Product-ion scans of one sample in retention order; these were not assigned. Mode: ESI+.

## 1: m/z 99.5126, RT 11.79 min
88.0046 [82]
92.0082 [23]
97.0110 [100]
97.9597 [21]
98.0088 [18]

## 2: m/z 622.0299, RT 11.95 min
221.9731 [4]
245.9376 [5]
251.2016 [4]
284.8110 [5]
351.9595 [7]
393.9710 [9]
413.9756 [6]
415.9684 [6]
424.7320 [4]
475.9961 [7]
540.0156 [5]
619.3643 [28]
620.3768 [6]
622.0283 [100]

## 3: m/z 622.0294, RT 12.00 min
80.9455 [3]
148.9651 [3]
175.1358 [3]
175.1699 [4]
245.9383 [8]
269.9446 [4]
288.9310 [4]
455.9829 [6]
477.9879 [4]
537.6422 [5]
618.9092 [4]
619.3632 [16]
620.3646 [7]
622.0306 [100]

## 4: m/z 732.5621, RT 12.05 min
87.0436 [12]
117.0949 [8]
118.0957 [4]
175.1311 [5]
184.0741 [100]
185.0783 [14]
203.1363 [4]
233.1790 [9]
255.2402 [3]
284.8192 [4]
291.7180 [4]
728.9858 [5]
730.5188 [4]
732.5590 [47]

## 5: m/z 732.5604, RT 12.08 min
87.0434 [12]
88.0434 [4]
99.0741 [4]
117.0953 [7]
184.0739 [100]
190.8993 [4]
233.1738 [6]
291.1954 [6]
349.2628 [5]
593.5867 [4]
689.4435 [4]
728.9877 [5]
730.5006 [8]
732.5555 [43]

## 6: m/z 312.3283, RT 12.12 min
123.9408 [10]
175.0977 [7]
199.0238 [8]
204.0423 [6]
210.2091 [8]
242.8560 [6]
247.2373 [7]
265.2628 [4]
270.2367 [9]
270.2785 [11]
287.9752 [6]
310.3162 [14]
312.3302 [100]

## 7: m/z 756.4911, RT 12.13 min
87.0451 [6]
184.0735 [15]
203.1310 [5]
531.3204 [2]
571.4526 [2]
617.5853 [2]
619.6061 [5]
675.4645 [3]
733.4906 [3]
733.9865 [4]
754.0175 [22]
754.5179 [26]
754.9695 [2]
756.4938 [100]

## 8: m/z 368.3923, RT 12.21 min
110.0946 [3]
144.1383 [19]
185.2046 [3]
214.2178 [3]
239.2318 [3]
242.8508 [3]
268.2749 [4]
298.8468 [4]
300.0840 [3]
302.8150 [4]
305.9363 [3]
322.0921 [3]
324.7928 [4]
368.3898 [100]

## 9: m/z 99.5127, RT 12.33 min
88.0044 [30]
97.0091 [100]
98.0076 [15]

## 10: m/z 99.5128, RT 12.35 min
88.0047 [39]
97.0092 [100]
98.0125 [13]

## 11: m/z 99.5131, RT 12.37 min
88.0051 [36]
97.0109 [100]
99.5122 [45]

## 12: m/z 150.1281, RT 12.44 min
91.0530 [11]
114.0873 [5]
125.0574 [12]
133.9279 [6]
134.0968 [7]
135.1025 [8]
150.1262 [100]

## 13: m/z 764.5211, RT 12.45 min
184.0741 [100]
185.0756 [17]
265.2509 [19]
282.2807 [12]
583.5516 [11]
600.5656 [20]
620.6178 [18]
623.5089 [33]
624.5049 [21]
760.5830 [11]
760.6155 [13]
761.5869 [17]
762.5953 [13]
764.5139 [51]

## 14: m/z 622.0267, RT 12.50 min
168.0789 [5]
232.9228 [6]
247.9393 [6]
269.9391 [6]
309.9461 [5]
393.9745 [5]
452.7186 [6]
475.9837 [5]
540.0081 [7]
595.4231 [6]
619.3663 [44]
620.3646 [7]
620.4474 [5]
622.0300 [100]

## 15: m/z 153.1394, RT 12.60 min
125.0844 [11]
153.1387 [100]

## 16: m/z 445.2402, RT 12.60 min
147.0203 [14]
155.0698 [12]
164.9924 [11]
176.9976 [12]
198.9929 [11]
239.1196 [10]
273.1990 [13]
318.0312 [9]
342.1944 [9]
357.1924 [10]
399.2442 [18]
438.7971 [13]
443.3319 [45]
445.2341 [100]

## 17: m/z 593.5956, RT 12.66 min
175.1311 [4]
190.8995 [4]
309.3272 [12]
310.3112 [100]
311.3145 [21]
312.3186 [3]
324.8088 [4]
327.3387 [15]
328.3387 [6]
590.7464 [6]
591.5463 [3]
593.6026 [58]

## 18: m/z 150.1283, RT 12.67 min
80.9434 [8]
109.0768 [11]
109.9307 [5]
135.1019 [14]
150.1302 [100]

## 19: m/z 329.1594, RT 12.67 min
212.8815 [12]
222.8671 [15]
233.8968 [11]
234.8955 [13]
235.8922 [11]
258.8952 [14]
262.8990 [16]
263.8875 [41]
281.8989 [39]
282.9037 [13]
285.1039 [11]
296.1942 [14]
315.2643 [11]
329.1584 [100]

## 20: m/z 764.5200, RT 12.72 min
87.0443 [11]
184.0742 [87]
185.0776 [9]
620.6057 [16]
623.5038 [100]
624.5043 [38]
625.5063 [11]
760.5861 [17]
761.5894 [15]
761.6184 [16]
762.5041 [9]
762.6055 [13]
763.0034 [10]
764.5201 [77]

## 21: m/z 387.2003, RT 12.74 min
118.9647 [10]
161.9816 [9]
182.8694 [9]
216.9254 [11]
223.0253 [10]
252.8844 [8]
341.1226 [8]
341.1929 [11]
342.1974 [9]
342.7704 [18]
344.8636 [13]
351.1491 [9]
385.2601 [69]
387.1952 [100]

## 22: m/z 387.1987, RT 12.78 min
80.9497 [19]
81.0723 [7]
115.9677 [6]
151.0525 [5]
191.9038 [8]
253.8978 [5]
283.1504 [6]
359.6532 [6]
361.2158 [5]
368.1061 [7]
385.1999 [6]
385.2620 [41]
385.3100 [8]
387.2000 [100]

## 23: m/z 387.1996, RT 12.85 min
107.9685 [11]
110.1043 [7]
166.9983 [6]
180.8766 [9]
189.0634 [11]
220.8493 [6]
268.9660 [7]
322.0974 [6]
385.1913 [13]
385.2174 [15]
385.2519 [33]
385.2858 [23]
385.3201 [17]
387.1964 [100]

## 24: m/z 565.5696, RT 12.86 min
281.3017 [23]
282.2809 [80]
283.2878 [15]
299.2479 [5]
299.3101 [14]
309.3289 [9]
310.3136 [100]
311.3115 [7]
327.3383 [23]
328.3394 [8]
516.3199 [4]
562.3406 [11]
563.3698 [8]
565.5645 [91]

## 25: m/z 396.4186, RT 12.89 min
80.9483 [3]
147.0144 [2]
158.9691 [3]
190.8960 [2]
200.2028 [7]
214.2587 [2]
226.9513 [3]
229.0036 [4]
266.8081 [2]
284.2965 [3]
298.3138 [3]
349.7127 [2]
376.1066 [3]
396.4194 [100]

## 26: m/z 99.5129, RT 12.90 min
88.0050 [46]
89.0031 [15]
97.0103 [100]
98.0077 [27]

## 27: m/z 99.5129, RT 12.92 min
79.0013 [16]
88.0040 [31]
97.0102 [100]
97.0569 [19]
97.9427 [9]

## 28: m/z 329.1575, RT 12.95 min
147.1060 [11]
230.8975 [10]
245.8805 [13]
253.9152 [13]
263.8920 [20]
264.8855 [11]
265.8880 [20]
280.9067 [24]
281.9052 [25]
283.8898 [10]
285.1516 [11]
286.9124 [9]
293.2025 [10]
329.1562 [100]

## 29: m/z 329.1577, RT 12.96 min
121.0822 [16]
204.1799 [15]
219.9052 [21]
222.8694 [24]
235.8941 [29]
244.8789 [15]
254.9947 [14]
262.8906 [28]
263.8885 [36]
281.8992 [36]
286.3107 [26]
305.1875 [18]
327.1789 [14]
329.1598 [100]

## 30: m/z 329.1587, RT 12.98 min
80.9493 [7]
125.0199 [10]
202.8560 [7]
234.8951 [8]
246.8826 [8]
263.8921 [8]
281.9070 [23]
284.1602 [10]
286.9046 [11]
286.9840 [7]
310.3115 [9]
327.0676 [7]
327.1829 [7]
329.1555 [100]

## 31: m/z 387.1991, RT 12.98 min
80.9464 [6]
149.0220 [6]
169.0679 [5]
184.8941 [5]
187.1430 [7]
283.1497 [13]
341.1897 [11]
353.7719 [8]
356.8147 [7]
361.8214 [6]
362.8789 [6]
365.0093 [6]
385.2571 [32]
387.1954 [100]

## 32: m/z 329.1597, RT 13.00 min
111.1122 [9]
162.9052 [16]
222.8590 [11]
230.8870 [9]
236.8956 [10]
245.8804 [10]
262.8716 [10]
263.8948 [11]
281.8931 [23]
282.2485 [9]
284.8166 [14]
288.8918 [10]
327.2298 [9]
329.1557 [100]

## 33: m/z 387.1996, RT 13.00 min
153.1045 [7]
190.9063 [7]
220.8392 [8]
220.8618 [7]
295.2007 [6]
316.1669 [7]
339.3433 [13]
339.9186 [9]
355.2996 [6]
363.8108 [10]
384.1462 [8]
385.2537 [29]
385.2939 [15]
387.2018 [100]

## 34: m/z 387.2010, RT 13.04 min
80.9475 [35]
159.0623 [12]
174.9530 [10]
175.0310 [12]
247.0927 [11]
248.0679 [10]
284.8120 [16]
325.7760 [11]
341.1931 [23]
365.0052 [11]
385.2148 [12]
385.2570 [80]
385.2892 [28]
387.1987 [100]

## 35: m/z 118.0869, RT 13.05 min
107.9445 [4]
118.0861 [100]

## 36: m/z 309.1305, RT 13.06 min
90.9757 [12]
121.9585 [12]
140.0630 [14]
140.9052 [11]
144.8932 [17]
151.0753 [11]
167.1814 [13]
184.8946 [15]
185.8819 [9]
211.1745 [12]
272.8729 [9]
274.9145 [20]
290.2116 [13]
309.1292 [100]

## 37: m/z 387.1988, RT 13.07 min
80.9463 [9]
184.8899 [11]
217.9615 [9]
252.1549 [9]
268.7386 [12]
284.8028 [13]
339.1863 [12]
339.3463 [12]
340.2264 [9]
341.1647 [10]
341.1904 [13]
385.2329 [14]
385.2737 [26]
387.1962 [100]

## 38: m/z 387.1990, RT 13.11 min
80.9467 [31]
117.9481 [9]
119.9612 [10]
132.9923 [10]
217.1111 [13]
220.8623 [10]
226.8991 [13]
339.3444 [13]
341.1911 [21]
343.8286 [10]
385.1819 [18]
385.2533 [33]
385.2897 [25]
387.1988 [100]

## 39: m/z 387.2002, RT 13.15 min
80.9490 [9]
174.9577 [6]
180.8830 [6]
208.9076 [8]
220.8693 [7]
238.9600 [5]
272.9728 [5]
304.9784 [5]
311.2245 [7]
338.3500 [8]
341.1926 [4]
357.0155 [10]
385.2549 [61]
387.1967 [100]

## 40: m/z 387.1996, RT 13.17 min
80.9495 [24]
182.9476 [5]
237.8919 [5]
241.1029 [5]
277.9232 [5]
283.1567 [13]
300.0647 [4]
339.3459 [5]
341.1967 [5]
342.2025 [5]
345.2220 [6]
363.0360 [4]
385.2585 [29]
387.2003 [100]

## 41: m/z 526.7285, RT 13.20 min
80.9519 [13]
120.0809 [13]
188.9030 [13]
188.9934 [13]
190.9029 [100]
206.1419 [22]
208.9124 [18]
250.2567 [39]
301.1286 [15]
327.0179 [13]
439.9997 [14]
506.5061 [30]
524.3292 [74]
524.8318 [42]

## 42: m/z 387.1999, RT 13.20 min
80.9467 [22]
108.0809 [7]
157.0732 [9]
177.0149 [10]
257.0404 [11]
290.2489 [9]
306.7003 [12]
341.1919 [15]
343.2039 [9]
361.8249 [8]
363.0199 [7]
385.2528 [100]
385.2993 [11]
387.2019 [84]

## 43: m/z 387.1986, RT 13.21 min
80.9486 [25]
81.0698 [21]
160.9991 [22]
189.0544 [18]
216.9262 [27]
218.9437 [29]
288.1409 [28]
300.8143 [25]
340.3444 [16]
341.2018 [23]
342.7631 [26]
344.7598 [15]
385.2541 [100]
385.2879 [55]

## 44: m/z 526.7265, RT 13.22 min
190.9019 [100]
191.8925 [13]
209.9252 [16]
250.2555 [70]
264.2722 [29]
269.2699 [17]
282.2784 [26]
358.8149 [21]
489.4804 [18]
506.4944 [87]
507.4831 [27]
508.4982 [13]
523.2650 [13]
524.3353 [31]

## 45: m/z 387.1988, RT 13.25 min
80.9496 [25]
82.9406 [13]
88.0496 [8]
151.1183 [12]
283.1520 [9]
308.2327 [8]
315.1601 [7]
339.2125 [9]
339.3396 [8]
341.1908 [23]
365.7944 [8]
385.2558 [50]
385.3030 [10]
387.1978 [100]

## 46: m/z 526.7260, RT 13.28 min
190.9022 [100]
208.9140 [39]
250.2201 [12]
250.2564 [44]
251.2545 [13]
264.2687 [14]
301.0075 [11]
445.9587 [15]
503.3045 [13]
506.4981 [52]
507.4914 [15]
523.7623 [13]
524.3239 [51]
524.8176 [15]

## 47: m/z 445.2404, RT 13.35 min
106.0712 [7]
145.0036 [7]
184.8859 [6]
240.9613 [7]
295.1911 [7]
348.8258 [6]
370.0326 [6]
380.7942 [8]
386.9104 [7]
399.2445 [6]
400.1207 [5]
443.3013 [8]
443.3427 [31]
445.2416 [100]

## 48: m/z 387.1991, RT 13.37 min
80.9494 [15]
115.9709 [6]
184.8851 [9]
190.9049 [8]
225.1397 [8]
251.7584 [9]
294.3218 [7]
339.3488 [6]
341.1317 [8]
341.1967 [15]
365.7892 [9]
385.2576 [72]
385.2913 [24]
387.2035 [100]

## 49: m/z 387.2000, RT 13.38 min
80.9473 [17]
82.9458 [8]
98.9530 [7]
128.0731 [10]
151.1554 [7]
162.9080 [9]
186.1344 [11]
243.0569 [7]
317.9077 [8]
341.1239 [8]
341.1894 [16]
385.1709 [16]
385.2553 [100]
387.1949 [70]

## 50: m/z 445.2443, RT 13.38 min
80.9498 [6]
111.0539 [4]
140.9640 [6]
162.9058 [5]
261.8998 [4]
268.2748 [5]
387.1361 [5]
391.1244 [4]
398.9666 [6]
400.2371 [6]
442.3916 [5]
443.2815 [8]
443.3297 [28]
445.2434 [100]

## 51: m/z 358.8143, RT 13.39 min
107.9657 [39]
170.0547 [53]
184.8900 [64]
190.9049 [81]
209.9111 [68]
242.9002 [37]
245.0390 [36]
274.9752 [35]
301.2245 [35]
312.9348 [37]
351.3087 [40]
353.8359 [56]
357.1748 [60]
357.2653 [100]

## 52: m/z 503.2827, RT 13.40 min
107.9691 [7]
157.0669 [6]
179.0884 [5]
190.9055 [5]
216.9294 [13]
313.2011 [5]
341.3127 [5]
434.8591 [8]
445.2597 [5]
458.2912 [10]
500.3376 [6]
501.3047 [5]
501.3284 [7]
503.2856 [100]

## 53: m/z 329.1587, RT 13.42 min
90.9721 [8]
113.9067 [7]
212.8894 [9]
235.8978 [13]
241.8814 [9]
245.8790 [10]
253.1205 [8]
263.8933 [16]
264.8963 [8]
279.9110 [8]
281.9037 [10]
283.8944 [9]
310.9398 [8]
329.1547 [100]

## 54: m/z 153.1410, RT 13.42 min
93.0504 [9]
96.0814 [10]
107.0741 [8]
133.9309 [7]
153.1395 [100]

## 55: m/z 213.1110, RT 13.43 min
97.0983 [7]
103.0519 [7]
130.0862 [31]
139.0772 [7]
141.9578 [6]
172.0657 [6]
173.8096 [8]
186.0833 [8]
196.1147 [13]
213.1109 [100]

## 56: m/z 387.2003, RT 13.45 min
80.9478 [23]
148.0572 [5]
150.9295 [8]
200.8666 [4]
208.9158 [4]
216.9226 [5]
341.1972 [6]
344.1243 [4]
367.1740 [7]
384.0584 [4]
384.9852 [8]
385.2572 [63]
385.2934 [23]
387.1989 [100]

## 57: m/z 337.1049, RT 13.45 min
80.9479 [16]
83.0849 [9]
124.0519 [7]
184.8882 [12]
233.8771 [10]
268.9689 [9]
281.1476 [8]
294.9080 [8]
301.0697 [9]
313.1101 [10]
334.9709 [8]
335.1905 [9]
335.2172 [12]
337.1045 [100]

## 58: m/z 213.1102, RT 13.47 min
130.0872 [21]
213.1096 [100]

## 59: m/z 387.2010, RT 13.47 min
80.9452 [10]
137.8990 [5]
162.0142 [4]
218.9243 [5]
238.8510 [4]
247.9117 [4]
258.1480 [5]
283.1536 [5]
294.2049 [5]
341.2010 [6]
368.0296 [6]
385.2570 [55]
385.2912 [13]
387.2010 [100]

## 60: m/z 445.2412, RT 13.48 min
90.9745 [7]
107.9649 [4]
125.9780 [6]
190.9054 [8]
214.0111 [5]
216.8951 [5]
324.7812 [6]
341.1978 [7]
381.2457 [6]
399.2260 [4]
425.0135 [6]
443.2877 [5]
443.3368 [12]
445.2439 [100]

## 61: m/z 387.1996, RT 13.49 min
80.9469 [20]
119.9775 [5]
136.1221 [6]
147.1169 [6]
218.9180 [11]
224.0654 [5]
338.2068 [7]
341.1974 [16]
352.7886 [6]
361.8325 [11]
385.1607 [5]
385.1983 [9]
385.2551 [37]
387.1989 [100]

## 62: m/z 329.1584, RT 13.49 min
85.1003 [11]
90.9768 [38]
156.1416 [15]
158.9646 [14]
190.9011 [24]
209.0159 [14]
212.1401 [12]
230.8892 [22]
263.8932 [48]
279.9077 [11]
281.9020 [15]
283.1551 [18]
310.3120 [21]
329.1566 [100]

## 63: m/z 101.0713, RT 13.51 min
98.0080 [12]
101.0712 [100]

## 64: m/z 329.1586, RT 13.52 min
90.9764 [11]
158.9651 [16]
162.9072 [17]
230.8948 [9]
239.0901 [7]
239.8833 [11]
255.8881 [7]
263.8896 [16]
264.8996 [9]
280.9151 [7]
281.9052 [8]
286.9068 [10]
305.9700 [7]
329.1565 [100]

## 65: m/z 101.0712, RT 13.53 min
83.0869 [7]
97.0222 [16]
98.0098 [11]
101.0698 [100]

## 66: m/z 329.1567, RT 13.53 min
89.0913 [10]
165.1137 [11]
190.8994 [11]
192.0113 [10]
234.8986 [13]
235.8929 [30]
240.8797 [12]
245.8794 [23]
255.9120 [11]
263.8927 [49]
270.9380 [11]
278.1490 [10]
282.9047 [10]
329.1568 [100]

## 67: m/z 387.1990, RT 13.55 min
80.9465 [9]
216.9246 [7]
220.8649 [5]
299.1478 [4]
303.8616 [6]
308.0089 [6]
328.8180 [4]
340.3467 [6]
341.2115 [5]
372.9663 [6]
380.8118 [5]
385.1571 [4]
385.2637 [25]
387.1997 [100]

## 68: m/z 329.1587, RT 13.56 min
184.8848 [7]
229.9055 [11]
230.8839 [7]
231.8868 [7]
237.9189 [8]
245.8884 [12]
253.9069 [12]
263.8964 [9]
281.8975 [30]
286.9356 [9]
302.8301 [8]
304.9081 [12]
327.2501 [11]
329.1560 [100]

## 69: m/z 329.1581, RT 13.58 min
90.9715 [13]
117.9570 [12]
162.9958 [15]
207.1216 [14]
232.8814 [17]
263.8902 [52]
264.8949 [16]
265.8962 [13]
281.9029 [32]
284.8241 [20]
314.2009 [14]
317.8225 [14]
327.2130 [23]
329.1590 [100]

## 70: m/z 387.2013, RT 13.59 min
95.0859 [9]
140.9834 [5]
161.9717 [5]
218.9217 [10]
239.0927 [4]
283.1716 [7]
299.1528 [6]
302.9713 [5]
339.3410 [17]
341.1984 [23]
342.2061 [5]
385.1994 [5]
385.2522 [38]
387.1995 [100]

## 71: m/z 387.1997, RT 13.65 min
80.9476 [13]
145.0226 [3]
190.8995 [9]
192.1825 [4]
218.9485 [5]
224.1879 [4]
272.8142 [4]
329.0936 [4]
335.0431 [4]
341.1980 [5]
343.8688 [5]
385.2553 [33]
385.2947 [8]
387.1984 [100]

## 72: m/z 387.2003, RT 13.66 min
80.9477 [56]
90.9758 [9]
162.9076 [8]
193.8327 [9]
198.9690 [10]
304.9809 [11]
315.1567 [10]
341.1949 [26]
351.8420 [11]
363.8156 [10]
385.1940 [11]
385.2551 [86]
385.3216 [12]
387.2004 [100]

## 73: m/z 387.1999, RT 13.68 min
80.9461 [15]
96.0896 [7]
216.9262 [11]
239.8694 [7]
248.1577 [7]
304.3087 [6]
341.0265 [6]
341.1536 [6]
341.2012 [10]
343.2023 [6]
348.9698 [7]
359.1937 [8]
385.2537 [40]
387.1966 [100]

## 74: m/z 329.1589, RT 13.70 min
158.9701 [8]
215.1983 [9]
217.8760 [7]
235.8916 [10]
245.0801 [6]
245.8928 [8]
263.8895 [22]
267.1688 [9]
281.9034 [7]
286.9024 [6]
295.1793 [7]
295.2308 [7]
327.3885 [7]
329.1613 [100]

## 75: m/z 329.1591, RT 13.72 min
90.9778 [23]
98.9818 [12]
191.8905 [17]
215.9032 [12]
230.8926 [20]
235.8944 [19]
263.8904 [32]
269.0104 [17]
280.9234 [14]
281.9008 [30]
282.8984 [18]
284.8138 [15]
286.2995 [12]
329.1586 [100]

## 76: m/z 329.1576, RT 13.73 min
160.9010 [15]
236.8961 [20]
240.8730 [38]
253.9164 [34]
263.8916 [100]
265.8938 [15]
274.2665 [19]
283.1564 [19]
284.1526 [15]
284.8141 [17]
285.8867 [16]
286.9176 [20]
286.9870 [25]
325.9739 [17]

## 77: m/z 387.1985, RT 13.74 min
80.9478 [4]
82.9441 [4]
109.1044 [6]
119.9756 [5]
215.0025 [4]
216.9236 [8]
218.9274 [4]
281.8998 [4]
299.1508 [4]
346.9960 [4]
355.6772 [4]
385.2175 [9]
385.2619 [40]
387.2011 [100]

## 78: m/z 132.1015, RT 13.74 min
86.0775 [41]
86.0956 [100]
97.0109 [30]
101.0115 [14]
106.0144 [37]
107.0101 [26]
115.9662 [30]
121.9682 [48]

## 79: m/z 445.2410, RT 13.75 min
80.9457 [6]
90.9745 [7]
96.9232 [5]
123.0371 [6]
190.9589 [7]
242.8560 [7]
242.8966 [7]
244.8472 [7]
279.1937 [7]
399.2317 [16]
400.2411 [11]
443.2978 [27]
443.3332 [21]
445.2412 [100]

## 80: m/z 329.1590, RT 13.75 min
90.9763 [8]
158.9600 [12]
162.9088 [9]
230.8933 [7]
232.8902 [6]
235.8753 [6]
246.8787 [7]
262.8979 [13]
263.8927 [15]
271.0895 [7]
280.8585 [6]
283.1263 [7]
293.1944 [9]
329.1556 [100]

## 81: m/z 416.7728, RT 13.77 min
80.9158 [15]
80.9478 [100]
132.9902 [12]
139.1226 [19]
184.8881 [10]
190.9039 [11]
208.9162 [22]
278.8757 [10]
302.1551 [15]
373.2007 [13]
393.9969 [11]
414.2963 [17]
414.3242 [11]
415.2296 [70]

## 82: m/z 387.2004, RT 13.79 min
90.9775 [6]
107.9655 [8]
123.1154 [4]
209.0439 [4]
216.9207 [4]
218.9219 [4]
301.0058 [5]
341.1929 [12]
342.2076 [4]
345.0048 [5]
385.2151 [14]
385.2588 [18]
385.2941 [5]
387.1996 [100]

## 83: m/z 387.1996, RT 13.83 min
80.9482 [27]
82.9429 [7]
175.1347 [5]
209.0620 [5]
216.9238 [14]
227.9441 [5]
341.1874 [6]
342.1826 [8]
353.0680 [6]
367.0585 [5]
385.2230 [7]
385.2569 [39]
385.3099 [14]
387.2035 [100]

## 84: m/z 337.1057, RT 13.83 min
111.1166 [12]
140.9742 [11]
145.0147 [11]
168.1396 [10]
172.1009 [9]
188.9037 [13]
190.9037 [11]
195.0039 [12]
225.0464 [11]
236.9960 [12]
250.8631 [10]
251.1610 [12]
300.8017 [15]
337.1042 [100]

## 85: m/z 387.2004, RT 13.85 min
80.9472 [11]
95.0423 [5]
104.0300 [5]
161.9735 [4]
180.0983 [5]
216.8781 [4]
216.9251 [9]
218.9222 [11]
219.0361 [4]
304.9867 [5]
341.1949 [9]
385.2036 [6]
385.2599 [39]
387.1997 [100]

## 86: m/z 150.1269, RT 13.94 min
80.9479 [9]
82.9434 [13]
90.9807 [5]
118.9682 [4]
150.1274 [100]

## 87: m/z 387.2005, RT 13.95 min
80.9477 [15]
82.9453 [7]
90.9782 [12]
118.9660 [9]
135.9666 [7]
216.9004 [9]
216.9235 [9]
283.1546 [12]
341.1914 [16]
343.9902 [11]
385.2530 [56]
385.2939 [42]
385.3531 [7]
387.1985 [100]

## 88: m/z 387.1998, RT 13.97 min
80.9450 [11]
190.8953 [5]
216.9271 [14]
284.8172 [5]
298.2212 [6]
317.1175 [7]
318.9965 [8]
320.8818 [6]
341.1921 [17]
342.1982 [12]
385.1953 [13]
385.2574 [70]
385.2924 [16]
387.2007 [100]

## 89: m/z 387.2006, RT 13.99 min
80.9488 [11]
82.9448 [10]
91.9838 [8]
163.9719 [8]
184.8901 [7]
215.9941 [7]
217.9178 [6]
252.8816 [8]
341.1987 [10]
385.1682 [6]
385.2001 [6]
385.2560 [42]
385.2932 [23]
387.2007 [100]

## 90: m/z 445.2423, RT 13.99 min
82.9444 [8]
90.9772 [7]
107.9679 [4]
117.9545 [3]
140.0411 [4]
206.8815 [4]
216.9172 [5]
318.8419 [3]
355.0322 [3]
399.2318 [10]
443.2018 [6]
443.2955 [9]
443.3392 [18]
445.2403 [100]

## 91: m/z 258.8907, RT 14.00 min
90.9755 [100]
190.9029 [8]
190.9723 [13]
208.8219 [6]
223.1687 [10]
229.0480 [7]
257.1415 [27]
257.1883 [8]
257.2714 [9]

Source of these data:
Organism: Mus musculus
MS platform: maXis
Material: small intestine
Project: CalTech murine model autism study
